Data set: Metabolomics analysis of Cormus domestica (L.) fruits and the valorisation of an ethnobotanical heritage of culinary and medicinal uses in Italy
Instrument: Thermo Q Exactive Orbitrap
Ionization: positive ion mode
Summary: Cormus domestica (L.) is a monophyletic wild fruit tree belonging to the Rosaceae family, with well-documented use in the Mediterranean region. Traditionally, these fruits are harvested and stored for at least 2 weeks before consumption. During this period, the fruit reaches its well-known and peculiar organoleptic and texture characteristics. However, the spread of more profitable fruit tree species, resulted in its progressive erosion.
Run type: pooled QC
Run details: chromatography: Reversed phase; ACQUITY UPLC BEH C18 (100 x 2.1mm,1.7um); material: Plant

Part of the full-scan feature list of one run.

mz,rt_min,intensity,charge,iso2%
419.3296,6.61,2.3e6,2,-
811.5698,6.61,1.9e6,2,-
135.1167,6.61,1.5e6,-,-
431.7830,6.61,1.4e6,2,-
88.1767,6.61,1.1e6,-,-
99.3245,6.61,1.0e6,-,-
441.1728,6.62,9.1e6,1,4
429.7559,6.62,4.5e6,2,-
830.5512,6.62,2.0e6,1,-
387.7969,6.62,1.9e6,2,-
143.0336,6.62,1.4e6,-,-
439.2694,6.62,1.1e6,2,-
426.7714,6.62,1.1e6,2,-
436.2173,6.63,5.5e6,1,-
449.7679,6.63,2.2e6,1,-
430.3217,6.63,1.4e6,2,-
575.4327,6.63,3.7e6,2,-
114.0912,6.63,1.1e6,-,-
837.6527,6.64,1.8e6,1,-
117.0909,6.64,1.6e6,-,-
209.1534,6.65,3.5e6,1,-
353.1452,6.65,2.5e6,1,-
383.9569,6.65,1.1e6,3,-
403.2299,6.65,1.1e6,-,-
141.1272,6.65,1.1e6,-,-
509.8854,6.65,3.6e6,2,-
299.1101,6.65,3.4e6,1,-
231.1353,6.65,2.3e6,-,-
191.1428,6.65,1.7e6,1,-
340.2595,6.65,1.4e6,3,-
277.1282,6.65,1.0e6,-,-
301.1622,6.67,5.0e6,1,-
520.8762,6.67,2.5e6,2,-
355.1725,6.67,1.7e6,1,-
253.1407,6.68,3.1e6,1,-
295.1879,6.68,1.8e6,1,23
269.1357,6.68,1.7e6,1,-
211.0936,6.68,1.3e6,-,-
211.1304,6.68,1.1e6,-,-
327.1777,6.68,1.0e6,-,-
263.1252,6.68,1.0e6,-,-
207.1352,6.68,3.9e6,1,-
185.1534,6.68,1.9e6,-,-
167.1428,6.68,1.8e6,1,-
213.1484,6.68,1.4e6,-,-
237.1094,6.68,1.2e6,-,-
367.1725,6.72,1.1e6,-,-
293.1358,6.73,3.1e6,1,-
231.0499,6.73,1.7e6,-,-
339.1412,6.73,1.6e6,1,-
373.1467,6.73,5.6e6,1,-
368.1913,6.73,3.4e6,-,-
157.1222,6.73,1.1e6,-,-
323.1463,6.74,3.0e6,1,-
331.2088,6.74,2.1e6,1,-
325.1620,6.74,1.3e6,1,-
129.0521,6.74,4.0e6,-,-
381.1881,6.74,1.6e6,1,-
197.1142,6.74,1.4e6,-,-
351.1776,6.74,1.1e6,1,-
327.1412,6.75,5.7e6,1,-
85.0283,6.75,5.3e6,-,-
143.0337,6.75,1.4e6,-,-
115.0389,6.75,1.4e6,-,-
279.1566,6.75,2.4e6,1,-
301.1621,6.75,1.8e6,1,-
631.9748,6.76,1.5e6,2,-
311.1464,6.77,2.3e6,-,-
642.9656,6.77,1.1e6,2,-
134.9963,6.77,5.3e6,-,-
125.9861,6.77,2.7e6,-,-
135.9817,6.78,1.2e6,-,-
337.1620,6.78,1.1e6,-,-
140.0680,6.78,1.1e6,-,-
385.1831,6.78,1.0e6,-,-
207.1353,6.79,7.9e6,1,-
167.1429,6.79,2.9e6,-,-
185.1535,6.79,2.8e6,1,-
162.9914,6.79,1.2e6,-,-
566.4274,6.80,2.2e6,2,-
377.9540,6.80,1.1e6,3,-
577.4183,6.80,2.0e6,2,-
239.1615,6.80,2.0e6,-,-
277.1410,6.81,3.8e6,1,-
367.1362,6.81,2.9e6,1,-
195.0989,6.81,3.8e6,1,-
155.1065,6.81,3.5e6,1,-
158.1538,6.81,2.2e6,-,-
369.1880,6.81,1.8e6,-,-
453.2093,6.81,1.7e6,1,-
137.0960,6.81,1.4e6,-,-
162.9914,6.81,1.4e6,-,-
173.9847,6.82,3.1e6,-,-
295.1516,6.82,5.2e6,1,-
147.0650,6.82,2.6e6,-,-
255.1589,6.82,1.5e6,-,-
320.2583,6.83,1.5e6,1,-
334.2592,6.83,1.9e6,2,-
143.0337,6.83,1.3e6,-,-
483.3124,6.83,1.0e6,-,-
473.3199,6.84,3.0e6,-,-
475.8719,6.84,1.9e6,1,-
332.2583,6.84,1.7e6,1,-
487.3653,6.84,1.1e6,-,-
509.3193,6.84,2.4e6,2,-
506.3109,6.84,1.8e6,2,-
922.7058,6.84,1.3e6,1,-
483.7996,6.84,1.3e6,-,-
74.0599,6.84,1.1e6,-,-
481.3036,6.85,3.0e6,2,-
113.3346,6.85,1.2e6,-,-
479.8011,6.85,1.2e6,-,-
484.2999,6.85,5.8e6,2,-
480.3029,6.85,5.4e6,2,-
103.0705,6.85,1.4e6,-,-
143.0337,6.85,1.3e6,-,-
241.1434,6.85,1.1e6,-,-
486.8634,6.86,2.0e6,-,-
950.7368,6.86,1.3e6,-,-
169.1224,6.88,1.0e6,-,-
327.1413,6.88,1.7e6,-,-
126.9813,6.89,2.2e6,-,-
315.1779,6.89,1.2e6,-,-
323.1464,6.89,1.1e6,-,-
221.1146,6.89,1.1e6,-,-
153.1272,6.90,3.6e6,1,-
193.1197,6.91,4.6e6,1,-
223.1690,6.91,1.3e6,-,-
143.0336,6.91,1.2e6,-,-
263.1616,6.91,1.6e6,1,-
415.6486,6.92,1.2e6,3,-
622.9695,6.92,1.1e6,2,-
157.1222,6.94,1.1e6,-,-
225.1094,6.94,4.7e6,1,-
171.1378,6.94,1.4e6,-,-
181.1222,6.95,3.0e6,1,-
143.0336,6.95,1.2e6,-,-
313.1619,6.96,1.8e6,-,-
239.1614,6.96,1.6e6,-,-
203.1039,6.96,1.6e6,-,-
237.1482,6.96,1.5e6,1,-
277.1409,6.96,2.6e6,1,-
385.1830,6.96,1.9e6,1,-
241.1770,6.96,1.7e6,-,-
381.1881,6.96,1.2e6,1,-
140.0681,6.97,1.1e6,-,-
281.1724,6.97,1.0e6,-,-
134.9963,6.97,5.3e6,-,-
309.1672,6.97,1.9e6,-,-
311.1464,6.98,5.9e6,1,-
369.1882,6.98,1.9e6,1,-
325.1620,6.98,1.2e6,-,-
297.1672,6.98,1.5e6,-,-
334.2222,6.99,1.1e6,-,-
173.9848,7.00,3.3e6,-,-
279.1566,7.00,2.3e6,1,-
453.2093,7.00,2.9e6,1,-
427.2301,7.00,2.1e6,1,-
265.1773,7.00,1.5e6,-,-
355.1726,7.00,1.2e6,-,-
225.1847,7.02,1.0e6,-,-
261.2059,7.03,2.2e6,1,-
528.8589,7.04,2.8e6,2,-
234.1697,7.04,1.7e6,-,-
390.8014,7.04,1.1e6,2,-
453.3435,7.04,1.0e6,3,-
169.1223,7.04,1.0e6,-,-
1040.7451,7.04,4.8e6,1,23
145.1222,7.04,1.1e6,-,-
266.1962,7.04,1.1e6,-,-
145.0494,7.05,8.7e6,-,-
289.0958,7.05,2.3e6,1,-
236.1854,7.05,1.3e6,-,-
250.2011,7.05,9.1e6,1,-
243.0991,7.06,2.4e6,1,-
98.9841,7.06,1.5e6,-,-
233.0911,7.06,1.6e6,-,-
211.1091,7.06,1.1e6,-,-
241.1771,7.08,2.9e6,1,-
143.0337,7.08,1.2e6,-,-
283.1879,7.09,9.5e6,1,-
425.2143,7.09,1.2e6,1,-
177.0883,7.10,1.4e6,-,-
311.1464,7.10,2.4e6,1,-
134.9963,7.12,5.5e6,-,-
211.1299,7.13,1.3e6,-,-
143.0336,7.13,1.1e6,-,-
369.1882,7.13,2.0e6,1,-
313.1620,7.13,2.0e6,1,-
427.2300,7.15,2.2e6,1,-
265.1409,7.15,1.9e6,1,-
263.1616,7.15,1.3e6,1,-
236.0713,7.16,2.6e6,1,-
214.0894,7.16,3.5e6,1,-
265.1772,7.17,4.0e6,1,-
241.1770,7.17,1.7e6,-,-
244.2058,7.17,4.4e6,1,-
271.1303,7.17,1.1e6,-,-
249.1481,7.17,1.1e6,-,-
143.0336,7.18,1.1e6,-,-
283.1880,7.19,2.0e6,1,-
588.4092,7.19,1.1e6,2,-
383.2037,7.20,2.6e6,1,-
121.1010,7.21,1.1e6,-,-
139.0752,7.21,1.1e6,-,-
279.1566,7.21,5.9e6,1,-
123.0803,7.21,4.6e6,1,-
239.1641,7.21,2.8e6,1,-
277.1409,7.22,3.2e6,1,-
439.2300,7.22,1.7e6,-,-
143.0336,7.22,1.1e6,-,-
162.9915,7.23,1.3e6,-,-
115.0389,7.23,1.3e6,-,-
203.1276,7.23,3.5e6,1,-
311.1829,7.23,1.2e6,-,-
217.1433,7.24,5.7e6,1,-
353.1933,7.24,1.7e6,1,-
143.0336,7.25,1.2e6,-,-
235.1691,7.26,1.0e6,-,-
162.9915,7.27,1.3e6,-,-
265.1045,7.28,5.7e6,1,-
401.2143,7.28,5.6e6,1,-
173.9848,7.28,3.6e6,-,-
113.0596,7.28,2.6e6,-,-
115.0388,7.28,1.2e6,-,-
307.1515,7.29,2.1e6,1,12
209.1507,7.29,1.8e6,-,-
285.1694,7.29,1.1e6,-,-
327.1778,7.29,1.0e6,-,-
334.2738,7.29,3.3e6,1,-
261.1460,7.30,2.3e6,1,-
144.1382,7.31,2.9e6,1,-
209.1145,7.31,2.7e6,-,-
367.1725,7.31,1.1e6,1,-
241.1407,7.31,3.7e6,1,-
187.1327,7.32,1.8e6,-,-
223.1301,7.33,1.8e6,-,-
239.1620,7.33,3.8e6,1,-
199.1691,7.33,1.2e6,-,-
385.1831,7.34,1.9e6,1,-
277.1409,7.34,1.6e6,-,-
320.2947,7.35,9.0e6,1,2
293.1722,7.35,4.5e6,1,-
271.1902,7.35,1.2e6,-,-
230.1749,7.35,1.1e6,-,-
265.1045,7.35,3.8e6,1,-
252.1569,7.35,1.0e6,-,-
644.9514,7.38,1.7e6,2,-
337.1983,7.38,1.3e6,-,-
319.1878,7.38,1.0e6,-,-
195.0779,7.38,2.2e6,1,-
239.1250,7.38,1.4e6,-,-
143.0336,7.38,1.1e6,-,-
173.0960,7.38,1.1e6,-,-
381.1881,7.39,1.6e6,1,-
265.1773,7.41,4.3e6,1,-
389.2506,7.44,1.6e6,-,-
203.1275,7.45,1.0e6,-,-
191.1640,7.45,6.1e6,1,-
192.1381,7.45,1.8e6,-,-
236.2218,7.45,1.4e6,-,-
115.1116,7.45,1.1e6,-,-
353.1933,7.46,2.2e6,1,-
179.1037,7.46,2.0e6,-,-
139.1116,7.46,1.7e6,-,-
157.1222,7.46,1.1e6,-,-
251.1252,7.47,4.1e6,1,-
173.9848,7.47,3.6e6,-,-
293.1358,7.48,1.4e6,1,-
295.1515,7.49,2.0e6,1,-
115.0389,7.49,1.2e6,-,-
429.2459,7.49,1.1e6,1,-
701.4935,7.50,2.5e6,2,-
679.5116,7.50,1.1e6,2,-
255.1565,7.51,1.8e6,1,-
281.1358,7.51,1.5e6,-,-
690.5025,7.51,1.2e6,2,-
162.9915,7.51,1.2e6,-,-
365.1932,7.51,1.2e6,1,-
199.1691,7.51,1.1e6,-,-
320.2947,7.52,7.6e6,1,-
221.1506,7.52,1.3e6,-,-
275.1615,7.53,1.3e6,-,-
237.1457,7.53,2.4e6,1,-
253.1796,7.53,1.2e6,-,-
162.9915,7.54,1.2e6,-,-
265.1772,7.55,3.4e6,1,-
145.0494,7.56,7.4e6,-,-
369.1881,7.56,5.2e6,1,-
241.1407,7.56,2.1e6,1,-
385.2194,7.56,2.0e6,1,-
263.1616,7.57,2.5e6,1,-
199.1300,7.57,1.6e6,-,-
181.0493,7.57,3.5e6,1,-
163.0388,7.58,3.8e6,1,-
268.1541,7.58,1.3e6,-,-
139.0544,7.59,1.5e6,-,-
143.0335,7.59,1.0e6,-,-
281.1722,7.59,4.4e6,1,-
265.1409,7.60,1.7e6,1,-
758.0354,7.61,2.5e6,2,-
173.1647,7.61,1.3e6,-,-
736.0535,7.61,1.3e6,2,-
747.0445,7.61,1.2e6,2,-
172.1694,7.63,1.3e6,-,-
395.1675,7.64,1.7e6,1,-
320.2947,7.65,9.1e6,1,-
239.1251,7.65,2.0e6,1,-
115.0388,7.67,1.2e6,-,-
293.1359,7.67,1.1e6,-,-
335.1827,7.68,1.4e6,-,-
447.2199,7.69,1.4e6,1,-
145.0494,7.70,8.0e6,-,-
814.5776,7.70,2.3e6,2,-
169.1585,7.70,1.7e6,-,-
151.1480,7.71,4.5e6,1,-
229.1797,7.71,3.3e6,1,-
337.1984,7.71,1.4e6,1,-
550.7147,7.71,1.1e6,3,-
215.1640,7.71,1.5e6,-,-
528.7328,7.71,1.2e6,3,-
143.0336,7.72,1.0e6,-,-
162.9915,7.72,1.3e6,-,-
186.2214,7.74,2.2e6,1,-
263.1616,7.74,2.0e6,1,-
233.1509,7.75,1.1e6,-,-
244.2269,7.76,1.0e6,-,-
197.1535,7.77,1.1e6,-,-
239.1614,7.78,3.6e6,1,-
241.1406,7.78,1.9e6,-,-
566.4274,7.78,1.3e6,3,-
871.1195,7.78,1.1e6,2,-
223.1691,7.79,2.1e6,1,-
588.4093,7.79,1.4e6,3,-
261.1459,7.79,1.2e6,-,-
237.1846,7.79,1.2e6,-,-
162.9915,7.80,1.3e6,-,-
325.1620,7.81,1.1e6,-,-
277.1773,7.82,6.5e6,1,-
255.1952,7.82,3.6e6,1,-
539.2094,7.82,1.4e6,1,-
172.2057,7.83,1.0e6,-,-
277.1409,7.84,3.1e6,1,-
255.1589,7.85,2.2e6,1,-
626.1040,7.85,1.1e6,3,-
162.9915,7.85,1.2e6,-,-
129.0521,7.86,4.4e6,1,-
278.0279,7.86,1.9e6,-,-
256.0458,7.86,1.8e6,-,-
267.1929,7.88,3.0e6,1,-
244.1906,7.91,7.6e6,1,-
266.1725,7.92,8.1e6,1,-
346.3102,7.92,7.0e6,-,-
226.1799,7.92,5.3e6,1,-
187.1803,7.93,1.0e6,-,-
347.3136,7.93,1.7e6,-,-
202.2163,7.93,1.5e6,-,-
141.9585,7.94,3.5e6,-,-
151.9495,7.94,1.9e6,-,-
211.1300,7.94,1.7e6,-,-
271.1666,7.94,1.0e6,-,-
351.1776,7.95,2.4e6,1,-
249.1847,7.95,1.8e6,1,-
149.9526,7.96,3.4e6,-,-
262.0329,7.96,2.9e6,1,9
237.1458,7.96,2.4e6,1,-
240.0509,7.96,1.5e6,-,-
162.9914,7.96,1.2e6,-,-
210.9992,7.96,1.1e6,-,-
229.1796,7.96,1.1e6,-,-
127.9792,7.96,2.1e6,-,-
367.2090,7.96,1.0e6,-,-
228.2320,7.97,1.1e6,-,-
282.2039,7.98,7.8e6,1,-
250.1776,7.98,6.1e6,1,-
115.0388,7.98,1.0e6,-,-
228.1957,7.99,7.6e6,1,-
279.0932,7.99,6.0e6,1,-
301.0752,7.99,3.1e6,1,-
247.1303,7.99,2.0e6,1,-
165.1272,7.99,1.4e6,-,-
225.1485,7.99,1.2e6,-,-
447.2925,7.99,1.6e6,1,-
143.0336,7.99,1.0e6,-,-
145.0494,8.00,7.8e6,-,-
141.9585,8.01,3.2e6,-,-
125.9861,8.02,4.4e6,-,-
162.9914,8.02,1.2e6,-,-
295.1880,8.03,1.8e6,1,-
225.1959,8.03,1.1e6,-,-
248.1044,8.04,2.8e6,1,-
226.1224,8.04,2.4e6,-,-
241.1407,8.04,1.5e6,-,-
194.1514,8.06,3.5e6,1,-
223.1686,8.08,1.6e6,1,-
383.1675,8.09,1.3e6,1,-
239.1251,8.09,6.4e6,1,-
217.1432,8.09,2.7e6,1,-
247.1666,8.09,1.5e6,1,-
346.3102,8.11,4.0e6,1,-
